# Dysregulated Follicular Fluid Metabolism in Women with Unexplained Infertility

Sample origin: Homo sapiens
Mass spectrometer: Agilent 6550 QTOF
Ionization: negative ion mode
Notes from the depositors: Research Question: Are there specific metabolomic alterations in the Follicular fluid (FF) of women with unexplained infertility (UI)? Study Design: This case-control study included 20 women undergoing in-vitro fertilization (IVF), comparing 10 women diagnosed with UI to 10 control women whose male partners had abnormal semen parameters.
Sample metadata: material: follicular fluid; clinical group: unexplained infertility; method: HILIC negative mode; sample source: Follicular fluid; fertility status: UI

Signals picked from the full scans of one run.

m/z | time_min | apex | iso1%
800.8205 | 9.15 | 4.6e2 | -
186.8729 | 9.15 | 4.1e2 | -
264.9361 | 9.15 | 4.0e2 | -
401.0046 | 9.15 | 3.9e2 | -
123.0081 | 9.16 | 3.9e2 | -
178.9880 | 9.16 | 3.9e2 | -
277.8185 | 9.18 | 9.4e2 | -
254.9863 | 9.18 | 7.2e2 | -
385.9381 | 9.18 | 7.1e2 | -
379.0106 | 9.18 | 6.4e2 | -
628.8759 | 9.18 | 6.3e2 | -
155.8652 | 9.18 | 5.1e2 | -
447.0044 | 9.18 | 3.6e2 | -
307.0006 | 9.18 | 3.3e2 | -
447.0545 | 9.21 | 1.2e3 | -
158.9783 | 9.21 | 8.7e2 | -
210.9955 | 9.21 | 4.7e2 | -
784.8448 | 9.21 | 4.4e2 | -
234.9965 | 9.21 | 3.8e2 | -
155.9745 | 9.21 | 3.5e2 | -
188.9979 | 9.21 | 3.3e2 | -
333.8382 | 9.21 | 3.1e2 | -
309.0005 | 9.25 | 5.5e2 | -
183.8344 | 9.25 | 5.2e2 | -
153.0197 | 9.25 | 4.6e2 | -
166.9920 | 9.25 | 4.0e2 | -
208.9854 | 9.25 | 3.6e2 | -
447.0582 | 9.27 | 1.1e3 | -
130.9665 | 9.27 | 8.1e2 | -
515.8972 | 9.27 | 6.3e2 | -
172.9399 | 9.27 | 3.5e2 | -
324.9917 | 9.27 | 3.2e2 | -
244.9819 | 9.30 | 4.2e2 | -
364.9396 | 9.34 | 1.2e3 | -
276.9937 | 9.34 | 4.8e2 | -
140.9952 | 9.34 | 3.4e2 | -
202.8026 | 9.34 | 3.2e2 | -
162.0193 | 9.36 | 7.8e2 | -
500.9151 | 9.36 | 6.7e2 | -
264.9931 | 9.36 | 5.9e2 | -
176.0440 | 9.38 | 5.4e2 | -
170.9882 | 9.38 | 4.8e2 | -
265.0304 | 9.38 | 4.6e2 | -
460.9183 | 9.38 | 4.4e2 | -
656.8877 | 9.38 | 3.8e2 | -
194.0831 | 9.38 | 3.8e2 | -
394.9946 | 9.38 | 3.4e2 | -
405.0120 | 9.38 | 2.7e2 | -
220.8452 | 9.41 | 6.1e2 | -
207.0043 | 9.41 | 5.5e2 | -
283.2642 | 9.41 | 4.8e2 | -
334.9985 | 9.41 | 4.3e2 | -
186.9982 | 9.45 | 8.0e2 | -
268.9569 | 9.45 | 4.5e2 | -
271.8318 | 9.45 | 4.4e2 | -
316.9929 | 9.45 | 3.8e2 | -
296.9969 | 9.45 | 3.7e2 | -
175.8293 | 9.46 | 6.3e2 | -
226.9774 | 9.50 | 8.4e2 | -
146.0250 | 9.50 | 4.7e2 | -
455.0051 | 9.50 | 2.7e2 | -
130.0544 | 9.54 | 7.2e2 | -
144.9912 | 9.56 | 4.7e2 | -
177.0401 | 9.56 | 4.1e2 | -
355.0147 | 9.56 | 4.1e2 | -
335.9310 | 9.56 | 3.2e2 | -
113.9861 | 9.58 | 6.4e2 | -
291.0099 | 9.58 | 5.9e2 | -
307.0035 | 9.58 | 4.4e2 | -
178.8232 | 9.58 | 4.1e2 | -
127.0045 | 9.58 | 3.8e2 | -
130.9682 | 9.62 | 6.9e2 | -
391.0003 | 9.62 | 5.1e2 | -
280.9833 | 9.62 | 4.8e2 | -
114.9894 | 9.65 | 8.1e2 | -
130.9653 | 9.65 | 5.1e2 | -
387.0262 | 9.65 | 3.6e2 | -
632.2050 | 9.69 | 6.1e2 | -
170.9884 | 9.69 | 5.5e2 | -
159.1008 | 9.69 | 3.6e2 | -
236.9889 | 9.73 | 7.2e2 | -
365.0076 | 9.73 | 3.8e2 | -
230.9880 | 9.75 | 1.1e3 | -
220.8439 | 9.75 | 7.7e2 | -
199.0011 | 9.75 | 5.4e2 | -
232.9861 | 9.75 | 5.1e2 | -
205.1601 | 9.75 | 3.5e2 | -
171.0203 | 9.77 | 5.6e2 | -
244.9818 | 9.77 | 4.7e2 | -
356.9959 | 9.77 | 3.7e2 | -
203.7989 | 9.80 | 7.2e2 | -
268.9910 | 9.80 | 4.8e2 | -
262.9955 | 9.84 | 7.5e2 | -
163.0017 | 9.85 | 9.7e2 | -
253.8270 | 9.85 | 4.5e2 | -
321.0197 | 9.85 | 4.0e2 | -
187.0004 | 9.87 | 8.1e2 | -
258.8203 | 9.87 | 5.4e2 | -
234.9863 | 9.87 | 3.9e2 | -
329.0056 | 9.87 | 3.0e2 | -
269.0027 | 9.92 | 6.7e2 | -
234.9923 | 9.92 | 3.6e2 | -
220.8467 | 9.93 | 6.5e2 | -
304.9827 | 9.93 | 5.0e2 | -
313.0043 | 9.93 | 5.0e2 | -
239.0109 | 9.93 | 3.9e2 | -
147.0066 | 9.93 | 3.8e2 | -
387.0259 | 9.93 | 3.8e2 | -
212.9971 | 9.93 | 3.3e2 | -
276.9932 | 9.95 | 6.8e2 | -
208.9918 | 9.95 | 3.9e2 | -
230.9853 | 9.97 | 1.2e3 | -
255.0795 | 9.97 | 9.4e2 | -
272.9952 | 9.97 | 4.5e2 | -
339.0017 | 9.97 | 4.2e2 | -
316.9857 | 9.97 | 4.2e2 | -
356.9917 | 9.97 | 3.8e2 | -
320.9875 | 9.97 | 3.5e2 | -
188.9990 | 10.00 | 7.1e2 | -
146.9891 | 10.00 | 6.5e2 | -
654.2756 | 10.00 | 6.1e2 | -
144.9925 | 10.00 | 5.4e2 | -
298.9992 | 10.00 | 5.1e2 | -
225.0513 | 10.04 | 7.7e2 | -
168.9923 | 10.04 | 6.9e2 | -
358.9934 | 10.04 | 5.8e2 | -
302.9872 | 10.04 | 5.6e2 | -
308.9988 | 10.05 | 9.7e2 | -
210.9997 | 10.05 | 7.8e2 | -
176.9993 | 10.05 | 6.9e2 | -
368.9969 | 10.05 | 4.5e2 | -
257.0737 | 10.05 | 4.4e2 | -
333.8390 | 10.05 | 4.0e2 | -
374.9876 | 10.05 | 3.8e2 | -
264.9901 | 10.07 | 8.5e2 | -
197.0071 | 10.07 | 4.6e2 | -
135.8945 | 10.07 | 3.5e2 | -
186.9948 | 10.12 | 7.4e2 | -
318.9994 | 10.12 | 6.4e2 | -
152.9951 | 10.12 | 5.2e2 | -
114.9906 | 10.12 | 5.1e2 | -
326.9928 | 10.12 | 5.1e2 | -
304.9935 | 10.12 | 5.1e2 | -
209.0047 | 10.12 | 4.7e2 | -
178.8254 | 10.12 | 4.3e2 | -
342.9833 | 10.12 | 3.2e2 | -
166.9955 | 10.14 | 9.2e2 | -
132.9963 | 10.14 | 9.0e2 | -
286.9949 | 10.14 | 6.9e2 | -
268.9926 | 10.15 | 7.2e2 | -
405.0085 | 10.15 | 4.0e2 | -
370.9912 | 10.15 | 3.4e2 | -
115.0403 | 10.15 | 3.1e2 | -
294.9886 | 10.17 | 6.9e2 | -
296.9977 | 10.17 | 6.0e2 | -
353.0023 | 10.17 | 4.9e2 | -
222.9978 | 10.17 | 4.0e2 | -
285.0403 | 10.17 | 2.9e2 | -
276.9910 | 10.21 | 1.1e3 | -
121.0295 | 10.21 | 8.1e2 | -
257.0049 | 10.21 | 7.2e2 | -
323.0132 | 10.24 | 7.9e2 | -
163.8396 | 10.24 | 7.9e2 | -
191.0189 | 10.24 | 6.4e2 | -
140.9951 | 10.24 | 5.8e2 | -
401.0033 | 10.24 | 4.9e2 | -
241.0112 | 10.24 | 4.7e2 | -
186.9970 | 10.26 | 9.5e2 | -
153.0189 | 10.26 | 5.0e2 | -
345.0021 | 10.26 | 3.4e2 | -
212.9718 | 10.26 | 3.2e2 | -
373.0046 | 10.29 | 7.1e2 | -
417.0748 | 10.29 | 6.6e2 | -
270.9839 | 10.29 | 6.4e2 | -
193.0877 | 10.29 | 5.9e2 | -
114.0189 | 10.29 | 3.2e2 | -
318.9855 | 10.33 | 7.1e2 | -
113.0242 | 10.33 | 6.4e2 | -
260.9987 | 10.33 | 6.0e2 | -
227.1287 | 10.33 | 4.6e2 | -
137.0259 | 10.33 | 3.4e2 | -
241.1451 | 10.34 | 4.5e2 | -
132.9944 | 10.36 | 8.3e2 | -
274.9934 | 10.36 | 6.4e2 | -
336.9954 | 10.36 | 5.9e2 | -
273.0166 | 10.36 | 5.8e2 | -
387.0192 | 10.36 | 5.6e2 | -
209.0046 | 10.36 | 5.5e2 | -
315.0047 | 10.36 | 4.6e2 | -
252.9865 | 10.36 | 4.3e2 | -
370.9978 | 10.36 | 4.2e2 | -
147.0067 | 10.40 | 5.1e2 | -
196.9847 | 10.40 | 5.0e2 | -
261.8126 | 10.40 | 5.0e2 | -
247.0016 | 10.43 | 9.2e2 | -
158.9800 | 10.43 | 7.7e2 | -
292.9895 | 10.43 | 7.5e2 | -
284.9992 | 10.43 | 6.9e2 | -
324.9916 | 10.43 | 6.4e2 | -
645.2440 | 10.43 | 4.4e2 | -
200.9973 | 10.43 | 4.3e2 | -
433.0148 | 10.43 | 3.9e2 | -
367.0056 | 10.43 | 3.7e2 | -
289.0085 | 10.45 | 7.8e2 | -
212.9953 | 10.45 | 5.4e2 | -
253.1433 | 10.45 | 4.6e2 | -
190.0154 | 10.45 | 4.1e2 | -
300.9926 | 10.47 | 9.2e2 | -
166.8311 | 10.47 | 7.4e2 | -
146.9863 | 10.47 | 6.6e2 | -
222.8439 | 10.47 | 4.2e2 | -
306.9999 | 10.50 | 1.1e3 | -
176.9990 | 10.50 | 7.6e2 | -
263.0116 | 10.50 | 5.4e2 | -
251.1302 | 10.50 | 4.8e2 | -
104.9944 | 10.50 | 4.4e2 | -
280.9884 | 10.54 | 1.2e3 | -
162.9984 | 10.54 | 1.1e3 | -
276.9946 | 10.54 | 1.1e3 | -
266.1038 | 10.54 | 7.1e2 | -
128.0351 | 10.54 | 5.2e2 | -
261.0897 | 10.54 | 3.7e2 | -
282.0400 | 10.54 | 3.3e2 | -
268.9974 | 10.55 | 8.6e2 | -
167.0202 | 10.55 | 8.5e2 | -
198.9940 | 10.55 | 7.1e2 | -
188.9988 | 10.55 | 6.8e2 | -
353.0066 | 10.55 | 6.2e2 | -
312.9965 | 10.55 | 4.9e2 | -
317.0068 | 10.55 | 4.8e2 | -
347.0155 | 10.55 | 4.1e2 | -
265.1116 | 10.55 | 3.7e2 | -
238.9914 | 10.55 | 3.3e2 | -
245.0024 | 10.59 | 9.2e2 | -
214.9942 | 10.59 | 6.4e2 | -
324.9993 | 10.59 | 5.4e2 | -
306.9955 | 10.62 | 7.3e2 | -
368.9995 | 10.62 | 6.4e2 | -
282.9916 | 10.62 | 6.4e2 | -
390.9998 | 10.62 | 6.0e2 | -
316.9854 | 10.62 | 5.7e2 | -
276.9342 | 10.62 | 5.3e2 | -
171.0193 | 10.64 | 6.1e2 | -
401.0023 | 10.64 | 5.8e2 | -
405.0062 | 10.64 | 5.7e2 | -
175.8297 | 10.64 | 5.3e2 | -
399.0162 | 10.64 | 3.5e2 | -
122.0254 | 10.64 | 3.5e2 | -
210.9755 | 10.66 | 8.5e2 | -
319.0044 | 10.66 | 7.6e2 | -
270.9823 | 10.66 | 6.3e2 | -
423.0007 | 10.66 | 5.2e2 | -
128.0104 | 10.66 | 4.5e2 | -
377.0040 | 10.66 | 4.1e2 | -
161.0032 | 10.66 | 3.6e2 | -
258.9951 | 10.69 | 9.3e2 | -
273.8237 | 10.69 | 6.7e2 | -
367.0127 | 10.69 | 4.5e2 | -
257.0033 | 10.73 | 8.1e2 | -
234.9922 | 10.73 | 5.4e2 | -
253.8255 | 10.73 | 4.8e2 | -
101.0245 | 10.73 | 4.6e2 | -
309.1716 | 10.73 | 4.1e2 | -
620.3010 | 10.73 | 3.7e2 | -
151.0033 | 10.73 | 3.5e2 | -
115.0035 | 10.74 | 5.5e2 | -
383.0026 | 10.74 | 5.0e2 | -
303.0290 | 10.74 | 4.0e2 | -
129.0180 | 10.78 | 1.3e3 | -
176.9985 | 10.78 | 1.1e3 | -
166.9954 | 10.78 | 9.9e2 | -
182.9877 | 10.78 | 6.4e2 | -
252.9942 | 10.78 | 5.6e2 | -
110.9769 | 10.82 | 6.2e2 | -
257.9246 | 10.82 | 5.5e2 | -
281.0013 | 10.85 | 8.6e2 | -
128.9969 | 10.85 | 7.7e2 | -
405.0161 | 10.85 | 6.8e2 | -
383.0137 | 10.85 | 6.3e2 | -
191.0153 | 10.85 | 5.9e2 | -
139.0009 | 10.85 | 4.9e2 | -
194.0831 | 10.85 | 4.6e2 | -
335.0382 | 10.85 | 4.6e2 | -
387.0262 | 10.85 | 4.1e2 | -
194.9887 | 10.89 | 1.3e3 | -
264.9923 | 10.89 | 1.1e3 | -
323.0090 | 10.89 | 1.0e3 | -
265.1479 | 10.89 | 8.6e2 | -
512.3003 | 10.89 | 3.5e2 | -
326.9892 | 10.90 | 9.3e2 | -
339.0005 | 10.90 | 8.1e2 | -
369.0029 | 10.90 | 7.7e2 | -
251.1291 | 10.90 | 7.3e2 | -
255.1579 | 10.90 | 7.2e2 | -
273.8269 | 10.90 | 5.1e2 | -
369.0358 | 10.90 | 5.0e2 | -
261.0859 | 10.90 | 4.6e2 | -
154.8678 | 10.90 | 3.6e2 | -
218.9933 | 10.92 | 1.2e3 | -
355.0122 | 10.92 | 1.0e3 | -
297.0028 | 10.92 | 7.9e2 | -
123.0082 | 10.92 | 5.5e2 | -
190.0165 | 10.92 | 4.7e2 | -
156.9912 | 10.92 | 4.4e2 | -
371.9071 | 10.92 | 3.9e2 | -
138.8601 | 10.92 | 3.9e2 | -
144.0455 | 10.92 | 3.0e2 | -
167.8362 | 10.94 | 1.0e3 | -
256.9857 | 10.94 | 9.1e2 | -
220.8444 | 10.94 | 8.7e2 | -
154.9898 | 10.94 | 8.2e2 | -
217.8494 | 10.94 | 7.9e2 | -
255.1601 | 10.94 | 7.3e2 | -
209.0032 | 10.94 | 7.2e2 | -
391.0027 | 10.94 | 7.2e2 | -
243.1605 | 10.94 | 6.7e2 | -
161.0041 | 10.94 | 3.4e2 | -
274.9945 | 10.97 | 1.2e3 | -
300.9914 | 10.97 | 1.0e3 | -
210.9995 | 10.97 | 8.7e2 | -
326.0303 | 10.97 | 6.7e2 | -
389.0071 | 10.97 | 6.0e2 | -
255.9900 | 10.97 | 2.6e2 | -
154.9925 | 11.01 | 1.2e3 | -
132.9940 | 11.01 | 9.5e2 | -
176.0139 | 11.01 | 7.3e2 | -
385.0124 | 11.01 | 5.1e2 | -
394.9955 | 11.01 | 4.7e2 | -
251.0922 | 11.01 | 4.4e2 | -
178.9938 | 11.05 | 1.2e3 | -
198.9966 | 11.05 | 1.0e3 | -
391.2863 | 11.05 | 8.1e2 | -
164.9959 | 11.05 | 7.8e2 | -
147.0296 | 11.05 | 6.5e2 | -
215.0558 | 11.05 | 5.9e2 | -
380.9972 | 11.05 | 5.1e2 | -
270.9819 | 11.08 | 9.9e2 | -
304.9969 | 11.08 | 8.0e2 | -
115.0394 | 11.08 | 4.7e2 | -
146.0248 | 11.10 | 6.9e2 | -
163.0395 | 11.10 | 5.6e2 | -
135.0446 | 11.10 | 5.2e2 | -
303.0255 | 11.10 | 4.6e2 | -
154.8688 | 11.10 | 4.5e2 | -
223.0001 | 11.11 | 1.1e3 | -
339.0022 | 11.11 | 7.8e2 | -
257.1755 | 11.11 | 5.0e2 | -
365.0276 | 11.11 | 4.5e2 | -
333.0170 | 11.13 | 8.6e2 | -
351.1290 | 11.13 | 6.0e2 | -
433.0134 | 11.13 | 5.3e2 | -
149.0041 | 11.13 | 4.4e2 | -
210.9972 | 11.17 | 1.1e3 | -
212.0020 | 11.17 | 1.1e3 | -
256.9952 | 11.17 | 9.7e2 | -
181.8375 | 11.17 | 7.1e2 | -
330.9201 | 11.17 | 6.7e2 | -
465.0202 | 11.17 | 3.2e2 | -
321.0066 | 11.20 | 9.3e2 | -
233.0034 | 11.20 | 6.6e2 | -
397.0163 | 11.20 | 5.6e2 | -
158.9804 | 11.20 | 5.4e2 | -
418.0766 | 11.20 | 5.4e2 | -
137.0029 | 11.20 | 3.6e2 | -
193.9942 | 11.20 | 3.3e2 | -
292.9850 | 11.25 | 9.5e2 | -
114.9993 | 11.25 | 6.9e2 | -
371.0027 | 11.25 | 5.9e2 | -
449.0646 | 11.25 | 4.4e2 | -
274.0504 | 11.25 | 3.2e2 | -
333.0050 | 11.28 | 9.9e2 | -
338.9979 | 11.28 | 9.6e2 | -
316.9959 | 11.28 | 7.4e2 | -
186.8737 | 11.28 | 6.4e2 | -
139.0020 | 11.28 | 5.4e2 | -
538.3157 | 11.28 | 4.7e2 | -
181.9930 | 11.28 | 3.4e2 | -
177.0381 | 11.28 | 3.3e2 | -
284.9988 | 11.30 | 1.1e3 | -
288.9983 | 11.30 | 9.4e2 | -
206.9897 | 11.30 | 8.1e2 | -
215.0305 | 11.30 | 8.0e2 | -
185.1186 | 11.30 | 7.6e2 | -
405.0117 | 11.30 | 6.8e2 | -
337.0295 | 11.30 | 6.5e2 | -
114.0196 | 11.30 | 6.2e2 | -
263.8524 | 11.30 | 3.3e2 | -
284.9949 | 11.31 | 1.1e3 | -
390.9991 | 11.31 | 9.8e2 | -
121.0291 | 11.31 | 9.6e2 | -
234.9944 | 11.31 | 7.6e2 | -
360.9981 | 11.31 | 6.5e2 | -
101.0240 | 11.31 | 6.1e2 | -
239.0906 | 11.31 | 4.6e2 | -
263.0118 | 11.33 | 8.5e2 | -
282.0407 | 11.33 | 7.5e2 | -
240.9901 | 11.37 | 1.1e3 | -
176.9968 | 11.37 | 1.0e3 | -
405.0178 | 11.37 | 9.0e2 | -
282.9929 | 11.37 | 8.4e2 | -
